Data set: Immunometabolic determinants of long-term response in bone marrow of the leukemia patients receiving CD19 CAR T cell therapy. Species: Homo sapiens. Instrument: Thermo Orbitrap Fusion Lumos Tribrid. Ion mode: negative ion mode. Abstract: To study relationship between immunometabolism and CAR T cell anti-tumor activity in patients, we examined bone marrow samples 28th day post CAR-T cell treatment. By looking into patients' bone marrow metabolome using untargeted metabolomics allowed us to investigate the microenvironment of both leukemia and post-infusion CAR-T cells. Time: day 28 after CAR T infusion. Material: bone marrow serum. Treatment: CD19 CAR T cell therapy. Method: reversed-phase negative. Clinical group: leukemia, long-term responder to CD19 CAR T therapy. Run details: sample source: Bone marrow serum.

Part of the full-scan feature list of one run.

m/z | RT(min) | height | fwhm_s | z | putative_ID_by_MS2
199.805 | 1.54 | 3.0e6 | 4 | - |
157.012 | 1.54 | 1.8e6 | 5 | 1 |
157.863 | 1.54 | 1.7e6 | 4 | - |
257.819 | 1.54 | 1.6e6 | 4 | - |
283.933 | 1.58 | 1.7e6 | 6 | 1 |
113.021 | 1.60 | 1.6e6 | 4 | - |
195.045 | 1.61 | 7.0e7 | 6 | 1 |
191.020 | 1.61 | 2.7e7 | 5 | 1 |
151.026 | 1.61 | 6.9e6 | 2 | 1 |
413.079 | 1.61 | 3.7e6 | 5 | 1 |
409.054 | 1.61 | 2.8e6 | 5 | 1 |
293.962 | 1.61 | 2.4e6 | 7 | - |
194.039 | 1.61 | 2.2e6 | 6 | - |
114.028 | 1.61 | 2.0e6 | 6 | 1 |
444.009 | 1.61 | 1.9e6 | 5 | 1 |
111.009 | 1.61 | 1.7e6 | 5 | - |
439.984 | 1.61 | 1.6e6 | 5 | 1 |
435.014 | 1.61 | 1.5e6 | 5 | 1 |
128.035 | 1.65 | 3.9e7 | 3 | 1 |
243.062 | 1.65 | 9.6e6 | 2 | 1 |
279.039 | 1.65 | 7.0e6 | 2 | 1 |
180.067 | 1.65 | 4.8e6 | 3 | 1 |
372.105 | 1.65 | 4.0e6 | 2 | - |
289.068 | 1.65 | 2.0e6 | 2 | - |
383.123 | 1.65 | 2.0e6 | 2 | - |
429.030 | 1.65 | 1.6e6 | 2 | 1 |
357.055 | 1.66 | 2.4e6 | 2 | 1 |
279.060 | 1.66 | 1.6e6 | 2 | - |
112.986 | 1.68 | 1.3e8 | 5 | 1 |
226.979 | 1.68 | 3.5e6 | 4 | - |
248.960 | 1.69 | 3.6e6 | 5 | 1 |
198.936 | 1.72 | 4.0e6 | 14 | - |
235.926 | 1.73 | 1.7e6 | 7 | 1 |
265.967 | 1.77 | 1.4e6 | 7 | - |
197.808 | 1.78 | 5.4e6 | 17 | 1 |
195.811 | 1.78 | 4.5e6 | 10 | 1 |
121.044 | 1.79 | 1.2e8 | 4 | 1 |
265.078 | 1.80 | 1.2e7 | 3 | 1 |
296.008 | 1.80 | 5.4e6 | 3 | - |
305.024 | 1.80 | 5.0e6 | 3 | 1 |
327.006 | 1.80 | 2.6e6 | 5 | 1 |
287.060 | 1.80 | 1.6e6 | 5 | 1 |
121.044 | 1.81 | 1.2e8 | 2 | 1 |
281.886 | 1.81 | 5.5e6 | 4 | 1 |
245.909 | 1.81 | 3.1e6 | 6 | 1 |
120.039 | 1.81 | 2.5e6 | 3 | - |
285.880 | 1.81 | 1.7e6 | 4 | 1 |
228.977 | 1.82 | 3.1e6 | 6 | 1 |
205.840 | 1.93 | 1.5e6 | 9 | - |
284.025 | 2.07 | 4.3e6 | 4 | 1 |
197.808 | 2.19 | 1.7e6 | 17 | 1 |
116.929 | 2.28 | 3.3e6 | 9 | - |
235.926 | 2.37 | 2.9e6 | 137 | - |
116.929 | 2.41 | 2.4e6 | 4 | - |
116.929 | 2.71 | 2.2e6 | 3 | - |
116.929 | 3.20 | 2.1e6 | 158 | - |
112.986 | 3.57 | 2.7e6 | 2 | - |
115.040 | 4.04 | 1.4e6 | 12 | 1 |
117.056 | 4.15 | 1.6e6 | 7 | 1 | C5H9O3-
318.010 | 4.17 | 2.5e6 | 9 | - |
319.013 | 4.18 | 2.9e6 | 9 | - |
172.937 | 4.77 | 1.5e6 | 94 | - |
198.936 | 4.95 | 1.0e7 | 93 | - |
170.942 | 5.00 | 1.7e6 | 93 | - |
112.986 | 5.36 | 3.1e6 | 4 | - |
428.077 | 5.41 | 1.8e6 | 3 | 1 |
608.158 | 5.44 | 1.7e6 | 3 | 1 |
566.135 | 5.51 | 1.5e7 | 2 | 1 |
588.117 | 5.51 | 1.8e6 | 2 | 1 |
608.157 | 5.53 | 7.0e6 | 3 | 1 |
451.072 | 5.56 | 1.9e6 | 2 | 1 |
174.956 | 5.56 | 1.6e6 | 224 | 1 |
674.069 | 5.62 | 6.4e7 | 3 | 1 |
696.050 | 5.62 | 6.5e6 | 3 | 1 |
735.996 | 5.62 | 3.5e6 | 3 | 1 |
580.150 | 5.63 | 2.0e7 | 3 | 1 |
451.148 | 5.64 | 2.2e6 | 2 | 1 | C19H23N4O9-
602.133 | 5.64 | 1.8e6 | 3 | 1 |
731.090 | 5.66 | 7.3e6 | 4 | 1 |
580.114 | 5.68 | 5.0e6 | 3 | 1 |
559.059 | 5.68 | 1.7e6 | 4 | 1 |
539.087 | 5.69 | 4.2e6 | 3 | 1 |
117.056 | 5.72 | 1.4e7 | 3 | 1 | C5H9O3-
636.090 | 5.72 | 1.2e7 | 3 | 1 |
676.036 | 5.72 | 3.4e6 | 3 | 1 |
658.026 | 5.72 | 1.7e6 | 3 | 1 |
667.021 | 5.72 | 1.5e6 | 3 | 1 |
614.108 | 5.73 | 1.9e8 | 3 | 1 |
495.097 | 5.75 | 2.0e6 | 3 | 1 |
474.037 | 5.76 | 1.5e7 | 5 | 1 | C13H17N5NaO9S2-
203.083 | 5.76 | 9.6e6 | 2 | 1 | Tryptophan, C11H12N2O2 [M-H]-
942.345 | 5.76 | 5.3e6 | 2 | 1 |
470.669 | 5.76 | 2.3e6 | 2 | 2 |
357.021 | 5.76 | 1.5e6 | 4 | 1 |
718.073 | 5.76 | 1.4e6 | 3 | 1 |
452.055 | 5.77 | 6.6e8 | 4 | 1 | C13H18N5O9S2-
905.117 | 5.77 | 3.3e7 | 2 | 1 |
372.098 | 5.77 | 7.8e6 | 4 | 1 | C13H18N5O6S-
1067.170 | 5.77 | 7.1e6 | 2 | 1 |
927.099 | 5.77 | 4.4e6 | 4 | 1 |
